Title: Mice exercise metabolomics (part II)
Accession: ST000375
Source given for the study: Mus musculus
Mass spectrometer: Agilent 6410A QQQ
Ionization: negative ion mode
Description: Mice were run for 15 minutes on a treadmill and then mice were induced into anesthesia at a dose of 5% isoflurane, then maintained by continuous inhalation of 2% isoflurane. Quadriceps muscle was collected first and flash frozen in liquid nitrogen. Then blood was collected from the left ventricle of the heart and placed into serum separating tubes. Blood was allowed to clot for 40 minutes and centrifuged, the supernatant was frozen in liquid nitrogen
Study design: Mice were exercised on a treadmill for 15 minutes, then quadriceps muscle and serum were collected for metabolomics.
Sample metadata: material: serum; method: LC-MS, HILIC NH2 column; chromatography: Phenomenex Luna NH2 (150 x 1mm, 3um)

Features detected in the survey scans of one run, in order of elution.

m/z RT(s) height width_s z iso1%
136.938 1165 1.7e3 17 - -
332.920 1166 1.1e3 73 - -
143.114 1166 7.7e2 16 - -
505.277 1166 7.7e2 24 - -
294.994 1167 1.3e3 11 - -
208.074 1167 8.5e2 6 - -
501.265 1167 7.7e2 5 1 51
352.858 1167 7.5e2 36 - -
293.890 1167 7.0e2 13 - -
214.916 1168 1.8e3 33 - -
173.960 1168 1.5e3 71 - -
176.048 1168 1.0e3 5 - -
299.822 1168 9.4e2 5 - -
314.906 1169 1.7e3 20 - -
426.023 1169 1.4e3 8 - -
174.956 1169 1.3e3 8 - -
372.977 1169 1.3e3 20 - -
635.358 1169 9.4e2 39 - -
338.899 1169 9.1e2 64 - -
287.914 1170 2.2e3 4 - -
325.019 1170 1.0e3 7 - -
171.144 1170 1.0e3 17 - -
143.108 1170 8.4e2 6 - -
260.921 1170 7.3e2 13 - -
330.921 1171 1.7e3 4 - -
489.281 1171 1.3e3 25 - -
474.843 1171 7.5e2 5 - -
194.912 1172 1.6e3 18 - -
261.064 1172 8.6e2 10 - -
116.968 1173 7.4e2 31 - -
162.847 1174 1.7e3 6 - -
171.147 1174 1.0e3 5 - -
318.890 1174 7.0e2 36 - -
352.866 1175 7.4e2 6 - -
209.943 1176 1.9e3 5 - -
330.928 1176 1.7e3 5 - -
366.894 1176 1.6e3 8 1 19
249.045 1176 1.2e3 7 - -
268.909 1176 1.1e3 7 - -
338.902 1176 1.1e3 19 - -
285.108 1177 7.1e2 8 - -
335.909 1178 1.3e3 10 - -
442.873 1178 9.1e2 9 - -
365.893 1178 8.3e2 25 - -
488.292 1178 7.4e2 10 - -
195.815 1179 2.0e3 15 - -
337.903 1179 1.3e3 25 - -
461.275 1179 1.1e3 46 - -
193.059 1179 6.9e2 9 - -
314.907 1180 1.7e3 5 - -
257.825 1180 1.5e3 23 - -
345.000 1180 1.2e3 14 - -
259.923 1180 1.1e3 35 - -
199.809 1180 1.0e3 6 - -
338.896 1180 1.0e3 14 - -
380.913 1180 6.9e2 31 - -
116.963 1180 6.6e2 8 - -
256.246 1180 6.5e2 7 - -
121.034 1180 6.4e2 14 - -
162.844 1181 2.0e3 46 - -
174.959 1181 1.7e3 26 - -
248.976 1181 1.7e3 9 - -
59.016 1181 9.2e2 14 - -
141.018 1181 8.9e2 11 - -
197.811 1182 2.2e3 14 - -
257.823 1182 1.6e3 24 - -
198.956 1182 1.0e3 5 - -
268.903 1182 9.2e2 8 - -
487.285 1183 2.2e3 29 - -
330.922 1183 1.8e3 7 - -
119.034 1183 1.4e3 7 - -
299.823 1183 1.1e3 25 - -
378.992 1183 1.0e3 14 - -
143.112 1183 9.5e2 9 - -
289.101 1183 7.0e2 8 - -
211.934 1184 1.0e3 8 - -
134.896 1184 8.3e2 8 - -
199.806 1185 1.0e3 10 - -
193.055 1185 7.8e2 11 - -
214.918 1186 1.7e3 13 - -
212.936 1186 7.3e2 17 - -
283.265 1187 1.5e3 10 - -
255.824 1187 1.4e3 14 - -
249.043 1187 1.3e3 10 - -
272.889 1187 1.1e3 20 - -
198.959 1187 1.1e3 46 - -
372.970 1187 9.7e2 9 - -
249.039 1188 1.6e3 14 - -
173.960 1188 1.5e3 14 - -
501.265 1188 9.3e2 5 - -
171.141 1188 8.8e2 11 - -
268.907 1189 1.1e3 33 - -
256.238 1189 7.4e2 10 - -
276.934 1189 7.2e2 10 - -
221.846 1190 9.2e2 7 - -
440.876 1191 1.0e3 21 - -
477.270 1191 8.5e2 51 - -
260.924 1192 8.0e2 31 - -
259.825 1192 6.5e2 8 - -
489.282 1193 1.2e3 94 - -
257.932 1193 1.2e3 8 - -
433.303 1193 1.1e3 6 - -
208.077 1193 8.1e2 18 - -
635.360 1193 7.9e2 116 1 51
276.939 1194 9.0e2 5 - -
370.873 1194 7.1e2 20 - -
248.979 1195 1.6e3 6 - -
214.922 1195 1.4e3 6 - -
290.912 1195 9.2e2 31 - -
274.887 1195 8.6e2 6 - -
503.280 1196 1.5e3 148 - -
505.284 1196 7.3e2 5 - -
397.868 1196 6.8e2 43 - -
518.856 1196 6.6e2 14 - -
449.294 1196 6.6e2 19 - -
257.928 1197 1.5e3 29 - -
318.889 1197 7.0e2 9 - -
293.895 1198 9.7e2 34 - -
276.933 1198 8.0e2 4 - -
301.019 1198 6.6e2 21 - -
287.915 1199 2.0e3 6 - -
197.043 1199 1.8e3 29 - -
248.975 1199 1.4e3 5 - -
398.865 1199 7.2e2 17 - -
366.993 1200 1.4e3 9 - -
198.956 1200 8.7e2 6 - -
143.110 1200 8.7e2 9 - -
171.141 1200 8.2e2 19 - -
219.850 1201 1.1e3 49 - -
313.913 1201 9.9e2 45 - -
115.082 1201 8.0e2 28 - -
331.921 1201 7.0e2 14 - -
404.980 1201 6.6e2 4 - -
255.825 1202 1.5e3 9 - -
199.808 1202 1.3e3 10 - -
378.996 1202 9.4e2 26 - -
211.932 1202 7.9e2 8 - -
300.012 1202 7.0e2 10 - -
372.977 1203 1.2e3 27 - -
313.909 1204 9.6e2 11 - -
59.016 1204 8.4e2 12 - -
156.947 1204 7.9e2 10 - -
221.845 1204 7.0e2 11 - -
519.272 1204 6.5e2 13 - -
134.895 1205 9.8e2 9 - -
352.862 1205 7.3e2 38 - -
470.261 1205 6.7e2 12 - -
297.826 1206 1.5e3 89 - -
338.903 1206 1.1e3 37 - -
283.270 1207 1.9e3 17 - -
395.872 1207 6.6e2 59 - -
212.938 1207 6.6e2 7 - -
160.848 1208 1.7e3 36 - -
311.913 1208 1.5e3 56 - -
433.303 1208 1.0e3 6 - -
325.020 1208 8.5e2 13 - -
195.818 1209 1.7e3 12 - -
449.298 1209 6.9e2 9 - -
164.841 1209 6.4e2 24 - -
248.978 1210 1.5e3 16 - -
157.127 1211 1.4e3 40 - -
335.908 1211 1.4e3 32 - -
332.923 1211 8.8e2 10 - -
365.892 1211 7.6e2 51 - -
487.287 1212 2.2e3 17 - -
283.267 1212 1.7e3 21 - -
196.908 1212 1.4e3 28 - -
299.826 1212 1.0e3 20 - -
370.873 1212 7.2e2 17 - -
257.932 1213 1.2e3 16 - -
211.936 1213 1.1e3 83 - -
335.804 1213 6.6e2 15 - -
257.927 1215 1.3e3 22 - -
249.043 1215 1.3e3 18 - -
442.874 1215 7.4e2 12 - -
285.104 1216 9.8e2 24 - -
171.145 1216 7.8e2 10 - -
461.273 1217 8.8e2 44 - -
488.284 1217 7.6e2 32 - -
449.296 1217 6.4e2 14 - -
337.905 1218 1.4e3 18 - -
255.829 1218 1.4e3 30 - -
134.900 1218 8.8e2 17 - -
330.926 1219 2.1e3 16 - -
173.964 1219 1.7e3 17 - -
194.915 1219 1.4e3 18 - -
199.812 1219 1.2e3 19 - -
433.297 1219 1.1e3 24 - -
156.953 1219 9.3e2 12 - -
115.079 1220 7.1e2 39 - -
174.960 1221 1.6e3 42 - -
332.919 1221 1.4e3 56 - -
261.062 1221 9.4e2 43 - -
331.926 1221 8.1e2 17 - -
143.110 1221 7.9e2 8 - -
209.068 1221 6.4e2 16 - -
195.814 1222 1.7e3 34 - -
372.975 1222 9.5e2 6 - -
380.907 1222 6.4e2 48 - -
397.870 1223 7.6e2 30 - -
